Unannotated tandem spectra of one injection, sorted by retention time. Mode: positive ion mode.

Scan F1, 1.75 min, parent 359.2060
mz,intensity
77.041,11
91.059,15
97.080,93
103.057,77
104.061,10
105.074,42
107.053,27
109.078,24
110.090,23
120.086,8
131.054,22
153.074,18
165.143,12
168.088,11
182.127,9
211.151,100
245.134,33
359.206,90

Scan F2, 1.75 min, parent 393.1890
mz,intensity
77.042,7
79.057,13
95.065,5
97.079,38
103.058,68
107.053,23
109.079,9
110.088,5
131.052,18
153.070,10
199.130,7
245.134,100
246.135,11
297.209,4
393.188,68

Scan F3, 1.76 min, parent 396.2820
mz,intensity
91.059,41
95.091,15
112.080,16
115.057,18
119.089,28
136.068,20
145.070,19
145.110,21
157.104,15
165.979,18
171.943,58
173.941,35
195.080,24
229.918,100
229.931,37
231.918,41
247.926,25
297.214,58

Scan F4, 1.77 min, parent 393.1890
mz,intensity
79.058,8
97.080,42
103.058,61
105.071,4
107.052,20
109.080,12
110.088,6
131.052,13
153.071,7
154.077,5
199.127,10
245.135,100
246.136,14
393.189,73

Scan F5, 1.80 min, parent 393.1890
mz,intensity
77.042,4
79.058,12
93.071,5
95.064,4
97.079,39
98.083,5
103.057,56
107.052,26
109.078,14
110.088,5
121.071,4
131.055,9
153.070,10
199.130,8
245.135,100
246.138,9
393.189,71

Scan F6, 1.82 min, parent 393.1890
mz,intensity
77.041,5
79.059,6
95.064,7
97.079,56
103.058,60
107.054,30
109.083,7
110.088,11
131.051,17
147.045,4
153.070,8
154.077,5
199.126,8
245.134,100
246.134,14
302.131,9
347.184,5
393.188,67

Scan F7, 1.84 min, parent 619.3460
mz,intensity
172.080,6
204.105,14
207.121,5
267.132,6
281.023,6
282.137,5
284.174,13
314.180,100
315.183,14
320.189,6
328.156,85
329.165,13
357.257,6
398.239,70
399.241,11
438.207,5
438.240,9
619.343,62

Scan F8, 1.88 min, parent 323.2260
mz,intensity
67.056,37
91.056,38
93.071,39
95.090,100
105.072,21
109.102,30
131.079,19
137.984,25
140.973,34
154.014,30
154.985,36
208.982,31
211.002,25
222.998,34
225.115,18
225.890,25
249.029,29
323.230,25

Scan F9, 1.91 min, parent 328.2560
mz,intensity
67.059,11
74.063,20
79.058,21
81.072,23
83.089,9
88.044,41
91.057,13
93.073,32
95.090,27
102.058,14
106.053,100
107.051,11
107.088,12
109.105,15
119.091,10
123.117,11
209.879,46
227.889,25

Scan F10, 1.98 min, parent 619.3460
mz,intensity
132.046,33
136.066,17
136.109,12
204.102,15
217.102,11
284.161,12
314.177,58
324.156,10
328.156,100
368.227,12
396.223,18
398.234,25
415.238,14
428.162,12
438.213,16
456.099,19
601.321,31
619.347,49

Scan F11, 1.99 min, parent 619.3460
mz,intensity
81.069,17
90.060,18
132.045,16
204.102,18
210.107,20
219.951,22
299.095,22
301.176,18
314.177,80
315.180,17
328.158,100
362.090,20
368.228,38
397.225,27
398.235,29
438.237,16
457.130,28
619.349,67

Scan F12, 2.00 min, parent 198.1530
mz,intensity
62.998,7
72.943,8
80.063,5
105.072,8
111.034,9
115.056,10
120.944,4
128.073,7
138.955,100
143.089,6
152.066,5
156.965,21
158.034,5
170.055,6
173.064,9
175.123,4
184.036,6

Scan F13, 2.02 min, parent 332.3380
mz,intensity
240.273,100
241.278,23
280.878,4

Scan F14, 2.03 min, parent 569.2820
mz,intensity
79.056,2
91.061,2
185.047,6
201.044,21
201.132,3
203.057,16
213.094,4
214.102,2
231.051,3
362.225,2
379.179,35
380.184,8
381.322,2
389.220,5
391.232,32
392.234,9
407.239,2
569.283,100

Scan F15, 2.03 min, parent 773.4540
mz,intensity
70.067,18
84.049,10
86.101,8
102.059,8
115.090,20
136.079,28
140.110,40
141.115,5
167.124,5
185.134,100
186.138,9
198.129,11
226.124,22
246.133,5
247.115,5
249.170,5
296.168,14
534.400,10

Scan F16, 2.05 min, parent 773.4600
mz,intensity
70.068,14
86.101,6
102.058,8
115.089,25
136.080,32
139.128,7
140.111,50
141.113,6
185.133,100
186.134,11
198.125,9
226.124,27
246.128,5
247.116,10
274.130,5
296.164,5
534.396,8
620.319,6

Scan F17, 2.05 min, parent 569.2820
mz,intensity
185.046,9
185.130,2
201.045,18
201.136,2
203.058,17
203.074,3
213.089,7
214.098,2
294.136,2
304.079,2
354.111,3
379.180,28
389.215,7
391.232,30
392.222,4
392.242,12
407.225,4
569.285,100

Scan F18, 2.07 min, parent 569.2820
mz,intensity
147.037,5
147.046,4
185.044,6
201.043,25
201.128,5
203.058,14
204.064,6
213.095,6
231.054,5
259.096,8
303.077,9
379.182,40
380.179,6
389.220,5
391.232,57
392.233,16
469.172,6
569.288,100

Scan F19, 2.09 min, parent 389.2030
mz,intensity
103.061,49
117.070,37
120.085,44
131.092,42
144.063,49
147.056,37
147.120,36
149.062,32
163.045,52
163.122,52
168.090,40
182.096,30
207.121,30
240.182,30
245.134,86
257.121,58
294.171,35
389.203,100

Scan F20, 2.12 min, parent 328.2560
mz,intensity
60.048,10
67.057,7
69.073,4
79.058,9
81.074,16
83.088,10
88.043,32
91.057,8
93.072,14
95.089,20
106.054,100
107.090,13
109.105,10
121.103,5
135.122,8
209.881,12
227.889,5

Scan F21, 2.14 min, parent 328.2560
mz,intensity
60.048,17
67.058,7
69.072,7
79.058,15
81.073,24
83.088,13
88.043,30
91.057,10
93.073,24
95.089,20
97.108,7
106.054,100
107.089,10
109.106,10
135.120,8
209.880,23
211.879,5
227.892,5

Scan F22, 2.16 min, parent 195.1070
mz,intensity
91.058,100
92.062,13
103.057,24
104.065,16
105.074,15
107.054,6
107.090,6
109.067,8
115.058,69
117.073,35
119.089,6
134.078,6
135.088,7
137.062,7
152.066,5
163.081,7
177.096,14
195.105,11

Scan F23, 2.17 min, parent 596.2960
mz,intensity
70.069,4
105.072,5
108.083,5
119.091,6
129.071,4
135.047,5
136.115,8
145.104,5
155.094,4
162.097,4
164.115,8
180.096,5
182.120,18
183.119,5
212.059,44
225.134,4
407.227,100
408.227,20

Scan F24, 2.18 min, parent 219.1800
mz,intensity
77.041,43
79.056,23
91.058,68
105.074,78
117.072,35
119.087,36
121.104,30
129.076,24
131.091,26
133.105,20
143.088,19
145.106,40
147.075,23
158.079,17
160.126,29
165.073,25
203.146,100
219.179,35

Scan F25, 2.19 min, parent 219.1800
mz,intensity
79.058,44
91.059,62
103.056,20
105.073,80
107.091,22
115.057,21
117.068,22
119.092,47
121.105,30
129.074,21
131.086,26
133.103,62
145.104,37
173.097,42
177.072,26
192.085,41
203.147,100
219.177,27

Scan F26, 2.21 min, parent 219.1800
mz,intensity
91.057,42
93.074,17
103.061,13
104.067,14
105.074,100
117.075,32
119.049,15
121.105,28
127.061,13
128.066,17
129.076,16
130.079,16
133.105,52
145.101,25
165.074,20
189.071,25
191.094,14
203.149,57

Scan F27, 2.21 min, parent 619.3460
mz,intensity
172.077,13
204.103,12
300.158,7
301.173,10
314.179,100
316.195,8
328.150,13
328.165,23
380.226,12
395.211,8
396.224,39
397.224,23
398.237,16
400.036,8
456.249,7
528.300,7
561.789,7
619.350,67

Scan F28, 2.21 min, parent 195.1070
mz,intensity
77.042,28
78.048,5
79.058,10
83.017,11
83.053,5
91.057,100
92.061,7
93.073,5
103.059,14
104.064,8
105.073,11
107.090,6
115.059,24
116.062,5
117.074,16
138.956,5
177.095,6
195.110,5

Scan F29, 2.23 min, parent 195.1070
mz,intensity
65.042,4
77.042,31
79.059,17
83.014,6
89.043,4
91.058,100
93.076,10
102.050,7
103.059,4
104.065,10
105.073,16
107.088,5
109.067,5
115.057,45
117.073,14
138.956,21
179.099,5

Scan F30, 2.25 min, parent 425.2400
mz,intensity
119.082,8
149.064,16
155.090,7
159.123,5
169.066,5
170.088,5
174.059,5
183.103,8
245.121,15
254.129,5
259.100,57
259.145,5
260.105,12
310.138,7
316.159,5
389.209,12
408.211,6
425.236,100

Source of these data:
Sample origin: Bacillus velezensis and Gaeumannomyces graminis
Mass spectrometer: Xevo G2 Q-Tof
Preparation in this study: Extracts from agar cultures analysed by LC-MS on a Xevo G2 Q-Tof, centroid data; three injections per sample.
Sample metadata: treatment: co-culture with G. graminis; setting: interaction zone
Dataset: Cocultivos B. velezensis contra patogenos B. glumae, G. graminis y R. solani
